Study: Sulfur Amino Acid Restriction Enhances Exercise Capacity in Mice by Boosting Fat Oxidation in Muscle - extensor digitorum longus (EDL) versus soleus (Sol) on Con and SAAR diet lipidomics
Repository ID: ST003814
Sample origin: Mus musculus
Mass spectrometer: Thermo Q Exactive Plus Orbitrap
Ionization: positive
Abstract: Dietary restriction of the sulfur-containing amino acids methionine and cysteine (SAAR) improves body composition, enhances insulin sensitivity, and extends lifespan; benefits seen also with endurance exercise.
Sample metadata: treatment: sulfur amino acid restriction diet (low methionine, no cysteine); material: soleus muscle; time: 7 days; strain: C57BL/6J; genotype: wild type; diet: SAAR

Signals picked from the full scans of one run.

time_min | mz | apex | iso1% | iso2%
17.59 | 866.745 | 3.5e5 | - | -
17.59 | 455.179 | 3.5e5 | - | -
17.59 | 463.449 | 3.4e5 | - | -
17.61 | 740.676 | 3.0e6 | 48 | 14
17.61 | 712.644 | 2.6e6 | 48 | -
17.61 | 551.503 | 1.1e6 | 38 | -
17.61 | 812.732 | 9.2e5 | 53 | -
17.61 | 886.724 | 6.5e5 | 62 | -
17.61 | 728.640 | 6.4e5 | - | -
17.61 | 744.612 | 6.1e5 | 65 | -
17.61 | 613.570 | 4.8e5 | - | -
17.61 | 587.465 | 3.3e5 | - | -
17.64 | 588.477 | 2.0e6 | - | -
17.64 | 858.717 | 1.8e6 | 58 | -
17.64 | 986.837 | 1.3e6 | 80 | -
17.64 | 818.734 | 1.2e6 | 56 | -
17.64 | 824.654 | 1.2e6 | 66 | -
17.64 | 974.837 | 1.0e6 | 61 | 24
17.64 | 668.617 | 8.2e5 | - | -
17.64 | 661.537 | 7.6e5 | 47 | -
17.64 | 563.575 | 7.6e5 | 48 | -
17.64 | 908.733 | 5.2e5 | 57 | -
17.66 | 834.717 | 2.9e6 | 59 | -
17.66 | 909.714 | 2.2e6 | 64 | -
17.66 | 411.346 | 6.3e5 | - | -
17.66 | 791.498 | 3.9e5 | - | -
17.66 | 614.573 | 3.5e5 | - | -
17.68 | 383.315 | 2.4e6 | 23 | -
17.68 | 549.487 | 1.6e6 | 43 | -
17.68 | 700.606 | 3.5e5 | - | -
17.71 | 687.551 | 2.4e6 | 41 | -
17.71 | 854.745 | 2.3e6 | - | -
17.71 | 754.655 | 1.9e6 | 40 | -
17.71 | 723.623 | 1.2e6 | 42 | -
17.71 | 808.701 | 9.8e5 | - | -
17.71 | 821.722 | 9.4e5 | 45 | -
17.71 | 747.623 | 9.2e5 | 53 | -
17.71 | 876.764 | 7.5e5 | 50 | -
17.71 | 908.826 | 5.2e5 | 64 | -
17.71 | 682.032 | 5.1e5 | - | -
